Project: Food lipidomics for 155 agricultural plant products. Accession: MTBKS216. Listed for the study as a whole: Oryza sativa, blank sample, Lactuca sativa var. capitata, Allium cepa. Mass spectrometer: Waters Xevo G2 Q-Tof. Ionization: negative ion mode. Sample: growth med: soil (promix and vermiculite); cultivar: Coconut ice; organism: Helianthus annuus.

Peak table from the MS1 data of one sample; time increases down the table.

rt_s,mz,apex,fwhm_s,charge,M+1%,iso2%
588,219.851,1.8e2,2,-,-,-
588,1004.861,2.0e2,2,-,-,-
589,124.048,1.5e2,2,-,-,-
589,691.442,2.9e2,1,-,-,-
589,123.057,1.9e2,1,-,-,-
590,1002.834,3.2e2,1,-,-,-
590,231.932,1.5e2,1,-,-,-
590,197.806,3.8e2,3,-,-,-
590,697.471,3.4e2,1,-,-,-
591,134.896,1.5e2,2,-,-,-
591,673.485,3.4e2,3,-,-,-
591,734.467,1.8e2,1,-,-,-
591,159.980,1.5e2,2,-,-,-
591,187.943,2.6e2,4,-,-,-
591,101.928,1.6e2,2,-,-,-
592,696.475,6.9e2,4,-,-,-
592,134.037,3.3e2,2,-,-,-
592,144.879,2.4e2,1,-,-,-
592,694.461,6.1e2,4,-,-,-
592,940.557,2.5e2,3,-,-,-
592,112.999,1.4e2,1,-,-,-
592,691.435,2.9e2,3,-,-,-
592,201.955,1.4e2,2,-,-,-
592,137.031,4.5e2,2,-,-,-
592,952.519,1.8e2,3,-,-,-
593,939.540,3.4e2,3,-,-,-
593,219.843,2.8e2,1,-,-,-
593,201.961,1.7e2,1,-,-,-
593,672.471,5.5e2,5,-,-,-
594,697.484,4.7e2,3,-,-,-
594,734.468,2.1e2,2,-,-,-
594,953.517,2.0e2,2,-,-,-
594,127.052,1.7e2,1,-,-,-
594,123.056,2.0e2,5,-,-,-
594,187.937,1.6e2,2,-,-,-
595,130.039,1.9e2,3,-,-,-
595,195.808,1.5e2,2,-,-,-
595,951.512,3.3e2,2,-,-,-
595,101.936,1.8e2,3,-,-,-
595,692.433,1.5e2,2,-,-,-
595,322.714,3.9e2,3,-,-,-
595,732.442,1.8e2,2,-,-,-
596,127.048,2.0e2,2,-,-,-
596,106.039,1.5e2,3,-,-,-
596,696.466,4.1e2,2,-,-,-
596,320.721,2.8e2,3,-,-,-
596,142.881,2.1e2,5,-,-,-
596,138.019,1.8e2,1,-,-,-
597,324.714,2.0e2,1,-,-,-
598,673.478,3.2e2,3,-,-,-
598,320.713,1.9e2,1,-,-,-
598,698.493,1.8e2,3,-,-,-
598,755.431,1.5e2,2,-,-,-
598,691.434,2.2e2,2,-,-,-
599,672.476,5.8e2,3,-,-,-
599,697.470,4.9e2,3,-,-,-
599,124.054,2.0e2,1,-,-,-
599,951.515,4.2e2,3,-,-,-
599,694.460,4.1e2,2,-,-,-
599,159.977,1.5e2,2,-,-,-
599,134.890,1.5e2,1,-,-,-
599,320.723,1.8e2,2,-,-,-
600,938.543,5.6e2,3,-,-,-
600,819.527,2.0e2,1,-,-,-
600,697.481,3.8e2,2,-,-,-
600,952.520,2.1e2,4,-,-,-
600,324.710,1.8e2,2,-,-,-
601,142.881,2.3e2,2,-,-,-
601,691.449,3.4e2,2,1,64,-
601,322.717,2.5e2,2,-,-,-
601,734.461,1.7e2,2,-,-,-
602,937.541,6.8e2,5,-,-,-
602,822.556,2.7e2,2,-,-,-
602,951.506,2.4e2,2,-,-,-
602,106.042,2.1e2,2,-,-,-
602,144.878,2.8e2,4,-,-,-
602,124.052,2.3e2,5,-,-,-
603,130.041,2.8e2,1,-,-,-
603,694.449,3.6e2,2,-,-,-
603,322.718,2.7e2,1,-,-,-
603,485.288,1.7e2,1,-,-,-
604,673.484,4.6e2,2,-,-,-
605,691.429,3.0e2,4,-,-,-
605,791.404,2.5e2,2,-,-,-
605,938.528,2.1e2,5,-,-,-
606,136.051,2.9e2,2,-,-,-
606,197.806,1.5e2,5,-,-,-
606,187.946,2.8e2,3,-,-,-
606,124.050,3.1e2,1,-,-,-
606,771.390,1.8e2,2,-,-,-
607,673.479,3.4e2,4,-,-,-
607,123.058,3.2e2,2,-,-,-
607,139.008,2.4e2,2,-,-,-
607,669.443,6.3e2,3,-,-,-
607,952.528,1.8e2,5,-,-,-
607,670.464,3.8e2,3,-,-,-
608,937.541,2.8e2,1,-,-,-
608,734.468,2.6e2,3,-,-,-
608,144.881,3.9e2,4,-,-,-
608,670.454,3.0e2,2,-,-,-
